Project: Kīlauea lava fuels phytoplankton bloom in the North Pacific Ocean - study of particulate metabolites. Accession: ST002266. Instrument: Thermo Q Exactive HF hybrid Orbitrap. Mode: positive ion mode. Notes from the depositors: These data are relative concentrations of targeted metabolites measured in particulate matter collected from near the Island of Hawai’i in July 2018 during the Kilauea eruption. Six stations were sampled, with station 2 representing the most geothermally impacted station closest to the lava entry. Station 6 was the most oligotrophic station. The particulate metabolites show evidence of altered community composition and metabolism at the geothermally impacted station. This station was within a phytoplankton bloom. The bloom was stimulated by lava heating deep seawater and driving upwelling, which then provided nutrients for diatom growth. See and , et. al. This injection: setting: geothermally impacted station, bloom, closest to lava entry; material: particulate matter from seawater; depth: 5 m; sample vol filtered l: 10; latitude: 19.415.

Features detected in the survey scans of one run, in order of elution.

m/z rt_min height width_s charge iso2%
222.5906 4.95 4.9e4 4 - -
156.9906 4.95 2.3e5 5 - -
198.1285 4.95 6.4e4 4 - -
123.0456 4.95 6.2e4 2 - -
157.0858 4.95 4.9e4 2 - -
171.5678 4.96 8.1e5 3 2 -
151.0546 4.96 7.2e5 4 2 -
306.0809 4.96 4.8e5 4 - -
188.5633 4.96 1.9e5 3 - -
317.0744 4.96 1.2e5 3 - -
151.5563 4.96 1.1e5 3 - -
342.1286 4.96 1.0e5 4 - -
277.0556 4.96 8.2e4 3 - -
150.5515 4.96 6.6e4 4 - -
281.0267 4.96 4.7e4 3 - -
237.0825 4.96 4.6e4 4 - -
328.0628 4.96 4.6e4 4 - -
280.0745 4.96 4.5e4 3 - -
152.0710 4.96 4.0e4 6 - -
318.0341 4.96 3.8e4 3 - -
133.0840 4.96 8.3e5 3 1 15
265.0543 4.96 3.9e5 4 1 -
301.1020 4.96 2.4e5 4 1 -
151.0914 4.96 1.9e5 3 - -
296.0521 4.96 1.8e5 4 - -
160.0599 4.96 1.6e5 3 - -
172.0694 4.96 1.1e5 4 - -
163.5791 4.96 1.1e5 3 - -
122.0889 4.96 1.0e5 4 - -
440.1702 4.96 7.0e4 3 - -
358.0427 4.96 5.8e4 4 - -
463.2164 4.96 5.8e4 4 3 -
310.1025 4.96 5.1e4 3 - -
226.1598 4.96 4.6e4 4 - -
143.0659 4.96 4.5e4 2 - -
203.0839 4.96 4.4e4 3 - -
139.5466 4.96 3.8e4 2 - -
180.0957 4.97 7.3e5 3 - -
292.0920 4.97 8.2e4 3 - -
333.1186 4.97 7.9e4 4 - -
298.0491 4.97 6.6e4 4 - -
132.0777 4.97 5.8e4 3 - -
94.5460 4.97 1.3e5 4 - -
307.0838 4.97 5.3e4 3 - -
390.0333 4.97 5.1e4 4 - -
380.0248 4.97 4.2e4 4 - -
111.0205 4.98 5.3e5 2 - -
171.0647 4.98 7.8e4 4 - -
95.0496 4.99 8.7e5 2 - -
111.5220 4.99 5.1e4 3 - -
216.0964 4.99 9.7e4 118 - -
595.4053 5.00 3.8e5 2 1 -
123.0457 5.00 7.1e4 2 - -
157.0858 5.00 5.1e4 4 - -
156.9906 5.00 2.3e5 4 - -
317.1796 5.00 7.2e4 2 2 -
161.0056 5.00 4.2e4 189 - -
608.3853 5.01 3.6e5 3 1 -
222.1124 5.01 1.6e5 594 - -
111.0205 5.02 5.4e5 3 - -
111.5221 5.02 5.1e4 4 - -
95.0496 5.03 7.8e5 5 - -
171.1015 5.04 4.3e4 11 - -
123.0457 5.04 7.9e4 4 - -
188.5634 5.05 1.9e5 15 - -
239.1277 5.05 3.8e4 4 - -
157.0858 5.06 5.0e4 5 - -
222.5907 5.07 4.2e4 4 - -
156.9906 5.07 2.4e5 2 - -
123.0457 5.08 7.5e4 3 - -
622.3643 5.09 8.9e4 2 - -
111.0208 5.10 5.5e5 2 - -
172.9960 5.10 4.4e4 9 - -
111.5220 5.10 5.4e4 7 - -
99.0141 5.11 5.3e4 7 - -
111.5378 5.11 3.9e4 14 - -
95.0496 5.12 6.5e5 1 - -
156.9906 5.12 2.4e5 3 - -
171.1013 5.12 4.1e4 2 - -
111.0205 5.12 5.8e5 5 - -
227.1277 5.13 9.7e4 2 - -
245.1383 5.13 1.7e5 3 - -
157.0858 5.13 4.2e4 3 - -
280.1754 5.14 4.9e4 3 - -
195.0813 5.15 1.0e5 6 - -
94.5460 5.15 1.4e5 13 - -
155.0597 5.16 7.9e4 3 - -
175.5729 5.16 5.6e4 3 - -
221.0597 5.16 4.9e4 4 - -
189.1121 5.16 4.8e4 4 - -
156.9906 5.16 2.3e5 2 - -
268.0856 5.16 1.0e5 3 - -
309.1121 5.16 1.0e5 3 - -
171.1014 5.16 5.9e4 3 - -
344.2067 5.17 4.9e4 3 - -
95.0496 5.18 6.5e5 2 - -
157.0858 5.18 4.4e4 3 - -
111.0205 5.18 5.5e5 2 - -
318.1911 5.20 6.4e4 14 - -
95.0496 5.20 6.5e5 2 - -
652.4118 5.21 1.1e5 3 1 -
335.2225 5.21 9.4e4 3 - -
111.5216 5.21 4.3e4 4 - -
326.7093 5.21 4.4e4 2 - -
156.9906 5.22 2.4e5 4 - -
366.1760 5.22 6.0e4 3 - -
171.1014 5.22 4.4e4 6 - -
551.3793 5.23 1.3e5 3 1 -
334.1860 5.23 7.0e4 11 - -
99.0140 5.23 5.5e4 3 - -
111.5379 5.24 4.0e4 6 - -
111.0205 5.25 5.9e5 8 - -
95.0496 5.25 6.0e5 2 - -
156.9906 5.25 2.3e5 2 - -
102.0422 5.25 4.3e4 6 - -
378.2122 5.25 4.1e4 5 - -
267.9175 5.26 3.9e4 15 - -
350.1809 5.26 4.1e4 6 - -
157.0859 5.27 6.1e4 4 - -
188.5634 5.28 1.8e5 6 - -
666.3910 5.28 6.2e4 2 - -
111.5379 5.29 4.3e4 2 - -
156.9906 5.29 2.3e5 2 - -
123.0458 5.29 1.0e5 6 - -
95.0496 5.30 7.0e5 3 - -
202.1437 5.31 1.0e5 3 - -
184.1332 5.32 1.4e5 2 - -
123.0458 5.32 7.7e4 3 - -
156.1383 5.32 4.7e4 2 - -
399.2377 5.32 4.2e4 3 - -
151.0912 5.33 4.5e4 2 - -
603.4105 5.34 1.7e5 2 1 -
621.4211 5.34 8.1e4 2 1 -
339.1927 5.34 6.7e4 2 2 -
171.1015 5.34 4.3e4 7 - -
567.3893 5.34 3.8e4 2 - -
111.0205 5.34 4.9e5 1 - -
150.0851 5.34 1.6e5 3 - -
94.5460 5.34 1.3e5 9 - -
491.3216 5.34 7.7e4 2 - -
111.5379 5.34 4.1e4 5 - -
149.0597 5.35 3.1e5 4 1 -
233.0783 5.35 1.5e5 3 - -
105.0339 5.35 7.2e4 4 - -
211.0964 5.36 1.0e5 4 - -
99.0141 5.36 5.0e4 5 - -
156.9906 5.36 2.4e5 4 - -
188.5634 5.36 1.9e5 7 - -
111.0205 5.37 5.1e5 2 - -
357.2356 5.37 8.0e4 3 2 -
343.2114 5.37 6.0e4 3 - -
95.0496 5.39 6.1e5 5 - -
111.0205 5.39 5.8e5 1 - -
94.5461 5.41 1.3e5 5 - -
463.2296 5.41 5.8e4 3 1 -
151.0914 5.42 1.2e5 3 - -
111.5222 5.43 7.1e4 16 - -
579.7497 5.43 4.5e4 2 - -
95.0496 5.44 5.6e5 3 - -
156.9906 5.45 2.4e5 9 - -
364.2254 5.45 6.8e4 2 - -
157.0859 5.46 4.3e4 9 - -
281.1748 5.46 6.6e5 3 1 -
111.0205 5.47 5.7e5 3 - -
316.1755 5.47 3.1e5 3 1 -
102.0258 5.47 4.3e4 51 - -
344.2068 5.47 2.1e5 3 1 -
94.5461 5.47 1.3e5 5 - -
673.4524 5.47 4.8e4 2 - -
119.0858 5.47 4.8e4 5 - -
321.1308 5.47 4.7e4 3 - -
296.9706 5.48 1.2e5 280 - -
146.0601 5.48 4.1e4 4 - -
222.5880 5.48 5.5e4 24 - -
188.1645 5.48 4.3e4 2 - -
299.1618 5.48 4.0e4 3 - -
394.1861 5.49 5.8e4 2 - -
127.9669 5.49 4.0e4 87 - -
123.0457 5.50 8.8e4 1 - -
111.0205 5.51 5.9e5 5 - -
94.5464 5.51 1.3e5 8 - -
123.0458 5.52 8.5e4 2 - -
379.2487 5.52 7.1e4 2 2 -
157.0858 5.53 4.5e4 3 - -
188.5634 5.54 1.8e5 8 - -
549.3787 5.54 3.8e4 2 - -
585.4000 5.55 4.7e5 2 1 7
330.1874 5.55 1.4e5 2 2 -
603.4106 5.55 9.3e4 2 1 -
567.3896 5.55 5.7e4 2 - -
473.3110 5.55 5.1e4 2 - -
99.0141 5.55 5.2e4 11 - -
111.5221 5.56 5.2e4 8 - -
378.1912 5.56 4.9e4 3 - -
95.0496 5.57 6.7e5 6 - -
156.9906 5.57 2.4e5 4 - -
94.5461 5.57 1.3e5 3 - -
123.0458 5.58 1.0e5 3 - -
148.1058 5.58 5.5e4 5 - -
193.1274 5.58 4.9e4 3 - -
